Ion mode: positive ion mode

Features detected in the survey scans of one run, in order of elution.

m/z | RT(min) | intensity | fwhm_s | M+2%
472.755 | 2.24 | 2.7e3 | 3 | -
430.231 | 2.24 | 2.2e3 | 3 | -
239.966 | 2.24 | 7.0e3 | 3 | -
394.714 | 2.24 | 3.0e3 | 3 | -
241.999 | 2.24 | 2.4e3 | 2 | -
426.707 | 2.25 | 4.1e3 | 2 | -
420.256 | 2.25 | 3.6e3 | 2 | -
526.775 | 2.25 | 2.3e3 | 2 | -
580.270 | 2.26 | 2.9e3 | 2 | -
244.050 | 2.26 | 2.8e3 | 2 | -
226.037 | 2.26 | 2.6e3 | 2 | -
515.781 | 2.26 | 2.6e3 | 2 | -
532.286 | 2.26 | 2.4e3 | 2 | -
552.938 | 2.26 | 2.4e3 | 2 | -
479.923 | 2.26 | 2.2e3 | 2 | -
380.209 | 2.26 | 4.9e3 | 2 | -
364.715 | 2.26 | 4.6e3 | 3 | -
236.992 | 2.26 | 2.7e3 | 2 | -
364.967 | 2.27 | 3.3e3 | 3 | -
213.115 | 2.27 | 2.4e3 | 3 | -
485.950 | 2.27 | 2.3e3 | 3 | -
318.175 | 2.27 | 1.2e4 | 3 | -
428.263 | 2.27 | 3.9e3 | 2 | -
320.077 | 2.27 | 3.6e3 | 5 | -
173.929 | 2.27 | 2.7e3 | 32 | -
575.277 | 2.27 | 2.4e3 | 3 | -
373.724 | 2.28 | 6.8e3 | 2 | -
462.225 | 2.28 | 4.5e3 | 3 | -
495.733 | 2.28 | 4.2e3 | 2 | -
330.822 | 2.28 | 3.0e3 | 2 | -
214.636 | 2.28 | 2.4e3 | 2 | -
575.270 | 2.28 | 2.3e3 | 3 | -
181.071 | 2.28 | 5.6e3 | 2 | -
176.554 | 2.28 | 3.3e3 | 175 | -
271.913 | 2.28 | 2.9e3 | 3 | -
202.013 | 2.29 | 6.8e3 | 116 | -
230.889 | 2.29 | 2.6e3 | 24 | -
372.958 | 2.29 | 2.1e3 | 2 | -
340.684 | 2.29 | 1.2e4 | 4 | -
446.261 | 2.29 | 6.2e3 | 5 | -
359.658 | 2.29 | 4.4e3 | 3 | -
680.355 | 2.29 | 3.2e3 | 6 | -
277.107 | 2.29 | 3.2e3 | 3 | -
372.710 | 2.29 | 3.0e3 | 2 | -
316.051 | 2.29 | 2.7e3 | 58 | -
503.617 | 2.29 | 2.1e3 | 2 | -
239.149 | 2.30 | 1.2e4 | 2 | -
230.141 | 2.30 | 4.8e3 | 4 | -
201.110 | 2.30 | 4.5e3 | 2 | -
353.219 | 2.30 | 3.4e3 | 4 | -
136.061 | 2.31 | 8.3e3 | 6 | -
408.732 | 2.31 | 6.2e3 | 2 | -
566.256 | 2.31 | 5.3e3 | 2 | -
641.833 | 2.31 | 4.4e3 | 2 | -
165.046 | 2.31 | 4.1e3 | 73 | -
428.224 | 2.31 | 3.9e3 | 2 | -
130.018 | 2.31 | 3.0e3 | 2 | -
478.251 | 2.31 | 2.2e3 | 3 | -
399.232 | 2.31 | 2.1e3 | 2 | -
443.759 | 2.32 | 2.9e3 | 2 | -
351.203 | 2.32 | 2.4e3 | 2 | -
423.253 | 2.32 | 2.8e3 | 2 | -
348.173 | 2.32 | 2.5e3 | 3 | -
346.220 | 2.33 | 9.9e3 | 2 | -
229.155 | 2.33 | 8.9e3 | 4 | -
435.238 | 2.33 | 3.8e3 | 3 | -
460.918 | 2.33 | 3.6e3 | 2 | -
434.569 | 2.33 | 2.4e3 | 1 | -
117.057 | 2.34 | 1.2e4 | 2 | -
132.079 | 2.34 | 1.2e4 | 2 | -
115.054 | 2.34 | 1.1e4 | 2 | -
130.064 | 2.34 | 9.8e3 | 2 | -
227.078 | 2.34 | 9.7e3 | 2 | -
306.038 | 2.34 | 7.3e3 | 3 | -
373.001 | 2.34 | 7.1e3 | 2 | -
142.065 | 2.34 | 7.0e3 | 2 | -
188.318 | 2.34 | 5.7e3 | 1 | -
302.080 | 2.34 | 5.6e3 | 2 | -
284.071 | 2.34 | 5.2e3 | 2 | -
447.134 | 2.34 | 3.9e3 | 2 | -
498.268 | 2.34 | 3.4e3 | 2 | -
460.924 | 2.34 | 3.1e3 | 3 | -
160.075 | 2.34 | 3.0e3 | 2 | -
273.071 | 2.34 | 3.0e3 | 1 | -
341.013 | 2.34 | 3.0e3 | 2 | -
290.057 | 2.34 | 2.9e3 | 2 | -
634.280 | 2.34 | 2.5e3 | 2 | -
375.035 | 2.34 | 2.3e3 | 3 | -
311.035 | 2.34 | 2.2e3 | 2 | -
622.326 | 2.34 | 9.2e3 | 3 | -
622.075 | 2.34 | 6.5e3 | 3 | -
498.066 | 2.34 | 4.5e3 | 3 | -
497.862 | 2.34 | 3.6e3 | 2 | -
622.826 | 2.34 | 3.4e3 | 2 | -
366.876 | 2.34 | 3.0e3 | 2 | -
391.012 | 2.34 | 3.0e3 | 2 | -
193.521 | 2.34 | 2.9e3 | 2 | -
442.992 | 2.34 | 2.5e3 | 2 | -
279.092 | 2.35 | 7.2e3 | 37 | -
599.797 | 2.35 | 3.8e3 | 3 | -
480.244 | 2.35 | 3.1e3 | 2 | -
599.548 | 2.35 | 3.0e3 | 3 | -
786.412 | 2.35 | 3.0e3 | 3 | -
416.244 | 2.35 | 2.4e3 | 3 | -
590.063 | 2.36 | 1.3e4 | 3 | -
708.361 | 2.36 | 1.2e4 | 2 | -
547.633 | 2.36 | 8.9e3 | 2 | -
708.109 | 2.36 | 8.0e3 | 2 | -
472.454 | 2.36 | 7.0e3 | 3 | -
567.094 | 2.36 | 6.1e3 | 2 | -
594.807 | 2.36 | 5.5e3 | 2 | -
472.251 | 2.36 | 5.4e3 | 3 | -
472.650 | 2.36 | 4.2e3 | 2 | -
411.228 | 2.36 | 3.8e3 | 3 | -
567.288 | 2.36 | 3.6e3 | 2 | -
574.478 | 2.36 | 2.6e3 | 3 | -
411.480 | 2.36 | 2.3e3 | 3 | -
420.470 | 2.36 | 2.2e3 | 2 | -
613.326 | 2.36 | 2.2e3 | 2 | -
326.141 | 2.36 | 2.1e3 | 2 | -
574.680 | 2.36 | 2.1e3 | 2 | -
566.890 | 2.37 | 8.1e3 | 2 | -
567.089 | 2.37 | 6.0e3 | 3 | -
566.690 | 2.37 | 5.6e3 | 2 | -
717.845 | 2.37 | 3.7e3 | 3 | -
456.480 | 2.37 | 2.7e3 | 3 | -
456.727 | 2.37 | 2.4e3 | 3 | -
529.275 | 2.37 | 2.4e3 | 3 | -
717.597 | 2.37 | 2.3e3 | 3 | -
574.283 | 2.37 | 2.2e3 | 2 | -
734.301 | 2.37 | 8.6e3 | 2 | -
386.627 | 2.37 | 7.9e3 | 2 | -
129.978 | 2.37 | 3.0e3 | 1 | -
241.995 | 2.37 | 2.5e3 | 4 | -
410.225 | 2.37 | 2.5e3 | 2 | -
445.199 | 2.37 | 2.2e3 | 3 | -
475.483 | 2.38 | 6.1e3 | 2 | -
475.232 | 2.38 | 6.1e3 | 2 | -
512.279 | 2.38 | 4.9e3 | 3 | -
341.857 | 2.38 | 3.8e3 | 2 | -
380.390 | 2.38 | 3.4e3 | 3 | -
380.586 | 2.38 | 3.3e3 | 3 | -
302.197 | 2.38 | 3.1e3 | 4 | -
633.302 | 2.38 | 2.9e3 | 2 | -
380.789 | 2.38 | 2.3e3 | 2 | -
342.197 | 2.38 | 2.3e3 | 3 | -
257.975 | 2.38 | 1.0e4 | 10 | -
441.331 | 2.38 | 5.9e3 | 2 | -
335.854 | 2.38 | 5.1e3 | 2 | -
114.092 | 2.38 | 3.8e3 | 3 | -
145.002 | 2.38 | 3.4e3 | 5 | -
380.592 | 2.38 | 2.9e3 | 3 | -
256.954 | 2.39 | 2.1e3 | 3 | -
534.290 | 2.39 | 5.8e3 | 2 | -
218.974 | 2.39 | 3.2e3 | 50 | -
401.222 | 2.39 | 2.9e3 | 2 | -
509.603 | 2.40 | 3.1e3 | 2 | -
195.961 | 2.40 | 2.8e3 | 15 | -
301.076 | 2.40 | 2.3e3 | 19 | -
437.259 | 2.40 | 5.6e3 | 2 | -
573.304 | 2.40 | 4.6e3 | 2 | -
692.041 | 2.40 | 3.9e3 | 3 | -
282.907 | 2.40 | 3.6e3 | 37 | -
472.921 | 2.40 | 2.9e3 | 3 | -
620.837 | 2.40 | 2.1e3 | 2 | -
414.231 | 2.41 | 5.6e3 | 3 | -
346.219 | 2.41 | 4.3e3 | 3 | -
542.796 | 2.41 | 3.7e3 | 2 | -
276.181 | 2.41 | 2.4e3 | 2 | -
343.198 | 2.41 | 2.3e3 | 2 | -
473.249 | 2.41 | 2.1e3 | 3 | -
426.877 | 2.41 | 2.2e3 | 2 | -
261.143 | 2.42 | 8.1e3 | 2 | -
466.920 | 2.42 | 4.9e3 | 2 | -
329.691 | 2.42 | 3.7e3 | 2 | -
362.199 | 2.42 | 3.0e3 | 2 | -
448.745 | 2.42 | 3.0e3 | 2 | -
437.570 | 2.42 | 2.4e3 | 2 | -
663.333 | 2.42 | 1.2e4 | 2 | -
455.206 | 2.42 | 9.5e3 | 2 | -
332.173 | 2.42 | 7.4e3 | 2 | -
332.422 | 2.42 | 5.7e3 | 2 | -
341.657 | 2.42 | 5.6e3 | 2 | -
341.906 | 2.42 | 4.1e3 | 2 | -
450.204 | 2.42 | 3.9e3 | 3 | -
676.339 | 2.42 | 3.8e3 | 3 | -
676.082 | 2.42 | 2.8e3 | 3 | -
601.314 | 2.42 | 2.3e3 | 3 | -
674.323 | 2.42 | 2.2e3 | 2 | -
339.164 | 2.43 | 1.1e4 | 2 | -
682.310 | 2.43 | 3.3e3 | 2 | -
441.197 | 2.43 | 2.7e3 | 3 | -
476.716 | 2.43 | 2.4e3 | 2 | -
477.218 | 2.43 | 2.3e3 | 3 | -
449.883 | 2.43 | 2.2e3 | 2 | -
549.752 | 2.43 | 6.7e3 | 2 | -
558.288 | 2.43 | 4.5e3 | 3 | -
464.566 | 2.43 | 4.5e3 | 3 | -
585.957 | 2.43 | 4.2e3 | 2 | -
558.037 | 2.43 | 3.8e3 | 3 | -
